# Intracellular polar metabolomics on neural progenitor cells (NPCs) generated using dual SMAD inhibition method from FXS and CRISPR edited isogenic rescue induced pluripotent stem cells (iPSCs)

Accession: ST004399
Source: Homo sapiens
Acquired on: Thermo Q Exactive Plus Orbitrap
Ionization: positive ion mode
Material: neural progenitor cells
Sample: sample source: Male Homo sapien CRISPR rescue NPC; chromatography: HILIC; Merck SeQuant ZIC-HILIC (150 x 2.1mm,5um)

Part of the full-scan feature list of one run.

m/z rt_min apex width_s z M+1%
239.149 2.85 1.6e6 118 - -
344.227 2.85 1.4e6 73 - -
388.253 2.85 1.3e6 59 1 19
283.175 2.85 1.2e6 67 - -
300.201 2.85 1.0e6 76 1 14
432.280 2.85 9.9e5 62 1 21
409.183 2.85 8.3e5 60 - -
321.131 2.85 8.3e5 73 - -
298.096 2.92 1.4e6 22 1 14
365.157 2.92 8.4e5 69 1 18
105.102 3.09 2.9e6 43 - -
202.180 3.09 9.2e5 22 1 13
123.055 3.21 9.9e6 23 1 7
104.071 3.31 1.6e6 85 - -
144.982 3.31 9.6e5 42 1 5
90.092 3.33 9.0e5 59 - -
178.122 3.36 3.9e7 57 1 12
131.118 3.36 1.3e6 83 - -
148.043 3.36 6.8e5 20 - -
122.081 3.40 9.3e6 179 1 5
91.055 3.40 7.9e5 36 1 9
105.102 3.43 3.2e6 27 - -
124.087 3.45 3.3e6 43 - -
144.982 3.45 9.3e5 32 - -
127.123 3.48 2.9e6 55 - -
246.170 3.50 2.5e6 27 1 13
91.055 3.59 7.7e5 9 - -
136.062 3.62 8.1e6 40 - -
134.060 3.64 1.1e6 6 - -
170.081 3.71 5.4e7 16 1 9
152.070 3.71 8.9e6 16 1 8
134.060 3.71 1.6e6 11 1 7
276.195 3.74 7.1e5 183 - -
271.074 3.76 3.7e6 23 1 12
104.107 3.81 7.0e6 143 1 6
127.123 3.81 3.4e6 17 1 7
86.097 3.81 1.5e6 10 - -
206.025 3.81 9.8e5 138 - -
150.055 3.83 3.5e6 16 1 8
168.065 3.86 2.9e6 16 1 9
72.081 3.88 9.7e5 89 - -
176.092 3.91 7.4e5 186 - -
72.081 3.95 9.8e5 29 - -
232.154 3.98 2.5e7 24 1 12
127.123 3.98 2.9e6 34 - -
131.118 3.98 1.2e6 20 1 10
150.112 3.98 1.1e6 22 1 6
144.982 4.00 9.1e5 90 - -
105.102 4.12 3.3e6 23 - -
86.097 4.17 1.4e6 26 - -
166.097 4.19 6.8e5 159 - -
159.149 4.27 1.4e6 16 1 11
134.027 4.29 4.5e6 16 1 4
88.022 4.29 2.1e6 14 1 4
115.087 4.31 9.0e5 99 - -
140.118 4.31 8.6e5 111 - -
124.087 4.38 4.1e6 96 - -
125.071 4.38 2.5e6 133 1 9
145.133 4.38 7.8e5 119 - -
168.069 4.41 2.5e6 156 - -
126.055 4.41 1.8e6 163 1 8
137.046 4.46 1.1e6 6 - -
126.066 4.46 1.1e6 19 - -
258.073 4.46 8.9e5 20 1 13
220.118 4.48 1.3e8 21 1 10
242.099 4.48 1.5e7 20 1 10
136.062 4.48 1.5e7 44 1 5
202.107 4.48 8.2e6 27 1 9
90.055 4.48 1.5e6 17 - -
184.097 4.50 2.2e6 21 - -
72.081 4.50 9.7e5 10 - -
245.095 4.53 1.0e6 23 1 14
141.102 4.53 7.5e5 129 - -
74.097 4.55 3.5e6 109 - -
86.097 4.55 1.2e6 17 - -
127.123 4.60 2.3e6 16 - -
137.046 4.62 7.4e6 16 1 6
138.102 4.62 1.1e6 100 - -
114.066 4.65 4.2e6 17 1 5
275.075 4.65 1.2e6 24 - -
127.123 4.72 2.0e6 37 - -
218.138 4.74 5.8e6 19 1 12
121.084 4.74 1.6e6 6 - -
166.086 4.84 3.0e7 14 1 10
120.081 4.84 2.8e7 16 1 8
88.076 4.84 7.0e6 145 - -
103.054 4.84 1.8e6 16 1 10
234.077 4.84 1.4e6 94 1 8
118.065 4.84 8.7e5 16 1 10
104.118 4.86 1.2e6 27 - -
241.154 4.91 1.0e6 20 1 12
127.087 4.91 7.9e5 153 - -
88.076 4.96 9.7e6 29 1 4
105.102 4.98 4.5e6 31 1 5
139.098 4.98 1.5e6 14 1 6
90.092 5.10 1.1e6 26 - -
250.079 5.10 1.0e6 19 1 12
112.051 5.12 2.0e7 17 1 4
455.188 5.12 2.6e6 13 1 20
266.053 5.12 8.3e5 19 1 12
72.081 5.15 1.7e6 47 - -
228.098 5.17 1.2e6 21 1 13
200.176 5.17 7.1e5 13 1 13
86.097 5.19 4.4e6 6 - -
136.062 5.27 9.4e6 33 - -
140.118 5.27 1.2e6 66 - -
104.118 5.27 1.1e6 13 - -
95.061 5.27 1.0e6 182 - -
87.092 5.27 8.5e5 50 - -
105.102 5.29 4.9e6 19 - -
104.071 5.29 1.5e6 93 - -
132.102 5.31 2.4e7 14 1 7
104.107 5.31 4.8e6 26 - -
127.087 5.31 9.5e5 13 - -
86.097 5.34 1.1e7 11 1 6
127.123 5.34 1.8e6 17 - -
131.118 5.34 1.3e6 76 - -
141.102 5.34 8.6e5 51 - -
126.103 5.34 7.9e5 56 - -
194.084 5.34 6.8e5 94 1 14
74.097 5.36 5.1e6 65 - -
124.087 5.36 3.8e6 13 - -
171.113 5.36 3.3e6 185 - -
194.102 5.36 2.1e6 182 - -
250.051 5.36 1.9e6 13 1 7
224.128 5.36 1.3e6 117 - -
115.087 5.36 1.0e6 57 - -
111.092 5.36 9.6e5 80 - -
118.086 5.38 2.0e7 146 - -
213.098 5.38 1.1e6 53 - -
156.042 5.38 9.3e5 74 - -
90.092 5.41 1.2e6 27 - -
104.107 5.43 4.3e6 10 - -
152.057 5.43 1.4e6 18 - -
277.061 5.45 1.1e7 16 1 8
198.087 5.45 2.3e6 17 - -
219.097 5.45 1.1e6 18 - -
162.076 5.45 1.1e6 11 - -
115.076 5.48 1.2e6 14 - -
285.167 5.48 7.3e5 31 - -
174.149 5.50 6.5e6 16 1 9
239.137 5.50 1.3e6 23 - -
204.123 5.53 4.0e7 17 1 10
239.070 5.53 1.5e6 18 - -
239.066 5.55 2.2e6 15 - -
99.091 5.55 1.2e6 8 - -
479.198 5.57 2.4e7 18 - -
239.096 5.57 6.8e6 20 - -
239.089 5.57 4.0e6 17 - -
239.222 5.57 1.0e6 18 - -
481.206 5.57 6.9e5 7 - -
515.161 5.60 4.1e6 14 1 21
239.133 5.60 1.5e6 14 - -
178.123 5.62 1.5e7 6 - -
261.088 5.62 1.1e7 44 1 11
737.284 5.62 5.2e6 34 - -
450.193 5.62 3.9e6 30 1 21
239.122 5.62 3.5e6 23 - -
144.982 5.62 3.0e6 7 - -
327.205 5.62 2.2e6 6 - -
239.086 5.62 2.2e6 17 - -
239.129 5.62 1.9e6 18 - -
975.383 5.62 1.5e6 16 - -
239.079 5.62 1.4e6 17 - -
112.051 5.62 1.4e6 7 - -
370.200 5.64 2.5e6 15 1 16
99.091 5.64 1.1e6 8 - -
221.095 5.64 7.8e5 13 - -
239.106 5.67 1.3e9 21 1 8
477.204 5.67 2.9e8 18 1 19
715.302 5.67 1.4e7 18 1 28
86.097 5.67 9.5e6 14 - -
240.104 5.67 7.3e6 21 - -
480.202 5.67 4.4e6 17 - -
953.401 5.67 2.9e6 17 1 44
152.037 5.67 9.2e5 17 - -
132.102 5.69 1.3e7 18 - -
239.082 5.71 1.7e6 20 - -
238.985 5.74 7.6e5 10 - -
133.032 5.78 2.7e6 8 - -
388.156 5.78 8.5e5 14 - -
104.053 5.81 9.6e5 14 - -
214.091 5.81 6.7e5 76 - -
150.058 5.83 6.6e6 14 1 7
284.163 5.83 5.9e6 32 - -
130.159 5.83 2.1e6 10 1 11
753.255 5.83 7.3e5 35 - -
277.061 5.85 1.2e7 18 1 9
188.070 5.85 2.1e6 17 1 20
738.287 5.85 1.8e6 25 1 43
205.097 5.85 1.2e6 17 - -
248.149 5.85 7.8e5 16 - -
499.186 5.88 7.4e6 37 1 15
343.200 5.88 5.2e6 16 1 14
88.076 5.88 3.8e6 7 - -
104.107 5.88 2.5e6 9 - -
360.179 5.90 3.9e6 17 1 14
130.159 5.90 1.6e6 66 1 13
342.216 5.90 1.6e6 16 1 13
189.087 5.90 6.8e5 13 - -
327.206 5.93 1.1e6 14 1 14
201.087 5.93 7.7e5 14 - -
72.081 5.95 1.2e6 16 - -
87.092 5.95 6.9e5 9 - -
88.076 5.97 6.1e6 7 - -
131.118 6.02 3.4e6 51 - -
147.113 6.02 2.3e6 52 - -
90.092 6.02 1.3e6 23 - -
112.051 6.07 5.5e6 16 1 5
244.092 6.07 1.5e6 14 1 11
266.074 6.09 1.3e6 14 1 10
105.102 6.12 6.3e6 16 - -
125.071 6.12 2.3e6 42 - -
127.087 6.12 1.3e6 24 - -
95.061 6.12 1.2e6 97 - -
74.097 6.16 5.8e6 30 - -
282.119 6.19 1.9e6 16 1 15
115.123 6.24 9.1e5 53 - -
144.982 6.24 8.5e5 34 - -
136.062 6.26 8.8e6 46 - -
104.107 6.26 3.2e6 34 - -
126.055 6.26 1.5e6 50 - -
115.087 6.26 1.2e6 62 - -
72.081 6.36 7.5e6 7 - -
88.076 6.36 7.5e6 10 - -
123.055 6.36 3.6e6 69 - -
189.123 6.38 5.8e6 17 1 9
127.050 6.40 1.9e6 11 1 4
104.071 6.40 1.6e6 64 - -
144.982 6.40 7.4e5 53 - -
81.045 6.40 7.0e5 22 - -
72.081 6.43 1.2e7 4 1 5
122.081 6.43 9.0e6 49 - -
127.087 6.43 1.3e6 11 - -
118.086 6.45 3.8e7 54 1 5
166.072 6.45 1.3e6 16 - -
140.118 6.48 1.7e6 39 - -
72.081 6.50 1.2e7 11 1 5
105.102 6.50 6.9e6 26 - -
141.102 6.50 1.1e6 87 - -
113.108 6.55 4.3e6 49 1 7
140.118 6.55 1.7e6 49 - -
152.057 6.55 1.3e6 17 1 8
126.103 6.55 1.2e6 52 1 9
145.133 6.55 7.0e5 73 - -
70.066 6.57 4.7e6 4 - -
129.102 6.57 1.4e6 99 - -
104.107 6.59 3.6e6 21 - -
113.108 6.62 2.8e6 11 - -
306.080 6.62 1.6e6 16 1 12
116.066 6.64 2.2e6 6 - -
90.092 6.67 1.4e6 21 1 5
70.066 6.69 2.6e7 13 1 8
116.071 6.71 4.1e8 14 1 0
117.074 6.71 2.4e7 14 1 7
136.076 6.71 2.2e6 6 - -
70.066 6.74 2.6e7 6 1 8
180.102 6.74 8.6e5 13 - -
157.097 6.74 8.2e5 19 1 13
138.102 6.76 4.1e6 59 1 7
156.042 6.76 1.4e6 54 1 7
116.058 6.76 7.9e5 14 - -
250.051 6.78 2.6e6 60 - -
234.077 6.78 2.5e6 40 1 9
124.087 6.78 2.3e6 10 - -
224.128 6.78 1.8e6 113 1 14
194.117 6.78 1.3e6 77 - -
116.062 6.78 9.4e5 11 - -
116.082 6.78 8.6e5 7 - -
116.079 6.78 8.2e5 13 - -
116.060 6.78 7.8e5 14 - -
147.044 6.78 7.5e5 10 - -
91.055 6.78 6.8e5 16 - -
182.081 6.81 9.5e6 16 1 9
165.054 6.81 2.9e6 16 1 12
118.123 6.81 1.7e6 9 - -
87.092 6.81 1.5e6 52 - -
123.044 6.81 1.4e6 16 - -
241.154 6.81 1.1e6 14 1 15
119.049 6.81 9.0e5 16 - -
136.076 6.83 3.4e6 11 1 9
104.118 6.83 2.5e6 9 - -
87.044 6.83 1.4e6 4 - -
118.123 6.88 2.0e6 9 1 7
126.103 6.88 1.0e6 26 - -
113.107 6.90 3.0e6 14 - -
124.087 6.90 2.7e6 6 - -
127.086 6.90 1.1e6 6 - -
105.102 6.93 7.5e6 17 - -
87.044 6.95 2.4e7 6 - -
104.071 6.95 1.6e6 26 1 6
146.110 6.98 1.8e6 13 - -
163.115 6.98 1.2e6 4 - -
122.081 7.00 1.2e7 49 1 4
146.136 7.00 7.9e5 20 - -
123.040 7.00 7.6e5 87 - -
146.123 7.02 3.0e6 20 - -
104.107 7.05 4.7e6 13 - -
146.107 7.05 9.3e5 20 - -
146.111 7.07 2.8e6 10 - -
88.076 7.12 9.2e6 60 1 5
86.097 7.12 2.8e6 14 - -
146.117 7.14 5.0e8 19 1 0
162.112 7.14 8.9e7 14 1 7
87.044 7.14 5.1e7 14 1 5
147.121 7.14 3.8e7 19 1 3
113.107 7.14 4.0e6 44 - -
124.087 7.14 2.3e6 6 - -
127.086 7.14 1.4e6 6 - -
105.102 7.17 7.8e6 13 - -
104.118 7.17 2.9e6 23 1 6
104.107 7.19 1.0e7 20 1 5
173.092 7.24 1.1e6 13 1 9
88.112 7.24 1.1e6 16 1 7
147.022 7.24 1.0e6 11 - -
74.097 7.26 5.8e6 23 - -
198.089 7.31 3.3e6 13 1 7
385.128 7.31 8.4e5 14 1 13
124.087 7.33 2.6e6 20 - -
147.022 7.33 1.5e6 10 1 4
166.053 7.33 1.3e6 11 - -
100.112 7.33 8.9e5 21 - -
126.103 7.33 7.4e5 19 - -
90.092 7.36 1.4e6 17 - -
252.144 7.36 7.1e5 103 1 13
276.195 7.36 7.0e5 24 1 24
136.062 7.38 9.2e6 26 - -
123.055 7.38 4.9e6 40 - -
147.112 7.38 8.3e5 31 - -
194.102 7.40 3.5e6 49 1 9
344.090 7.40 1.3e6 10 1 20
139.123 7.40 8.9e5 113 - -
255.101 7.40 7.1e5 11 - -
239.106 7.43 2.2e6 30 1 7
205.068 7.43 1.1e6 11 1 6
247.057 7.45 2.2e6 10 1 6
179.126 7.47 9.0e5 33 - -
168.077 7.47 8.5e5 10 - -
267.137 7.50 1.6e6 11 1 11
219.097 7.59 2.1e6 11 1 8
247.140 7.67 8.4e5 19 1 11
338.050 7.71 1.9e6 14 - -
713.066 7.71 1.8e6 14 1 8
711.069 7.71 1.5e6 16 1 10
340.047 7.71 1.4e6 16 - -
446.053 7.71 1.3e6 16 - -
444.056 7.71 1.2e6 16 - -
499.056 7.71 1.2e6 16 - -
177.043 7.71 9.5e5 13 - -
179.040 7.71 9.4e5 13 - -
497.059 7.71 9.0e5 16 - -
285.046 7.71 8.8e5 14 - -
336.053 7.71 8.6e5 16 - -
448.050 7.71 8.5e5 16 - -
709.072 7.71 7.9e5 16 1 10
717.060 7.71 7.8e5 16 1 7
178.071 7.74 4.0e6 11 1 7
501.053 7.74 8.9e5 16 - -
380.111 7.76 5.9e6 11 1 14
274.092 7.76 1.7e6 13 1 11
292.102 7.76 8.7e5 10 1 14
310.113 7.78 1.3e6 10 1 13
212.095 7.81 4.4e7 33 1 8
195.080 7.81 1.9e6 7 - -
72.081 7.81 1.5e6 29 - -
120.066 7.83 2.8e7 10 1 4
88.076 7.83 7.4e6 7 - -
102.055 7.83 6.7e6 7 1 5
74.061 7.83 6.5e6 10 1 3
251.123 7.83 1.7e6 9 1 8
87.092 7.83 1.5e6 6 - -
126.103 7.83 1.1e6 7 - -
213.123 7.83 9.7e5 14 - -
106.086 7.83 9.6e5 13 - -
132.066 7.83 8.0e5 16 - -
162.076 7.83 7.9e5 18 - -
402.093 7.83 7.0e5 9 - -
114.066 7.86 2.7e6 6 - -
156.077 7.88 4.0e7 14 1 8
110.071 7.88 1.4e7 13 1 5
104.118 7.88 2.7e6 13 - -
105.102 7.90 6.8e6 14 - -
102.055 7.90 4.8e6 7 - -
111.055 7.90 3.8e6 7 1 5
124.087 7.90 2.1e6 19 - -
195.113 7.90 1.8e6 23 - -
72.081 7.90 1.5e6 13 - -
95.061 7.90 1.4e6 30 - -
203.175 7.90 1.2e6 28 - -
212.139 7.90 1.1e6 31 - -
178.058 7.90 1.1e6 10 - -
177.102 7.90 1.0e6 28 - -
112.087 7.90 7.7e5 26 - -
74.097 7.93 5.8e6 7 - -
83.061 7.93 1.9e6 10 - -
309.129 7.93 1.7e6 16 1 14
132.060 7.93 7.4e5 7 - -
104.107 7.95 6.4e6 6 - -
132.077 7.97 4.8e8 13 1 0
133.080 7.97 2.1e7 13 1 2
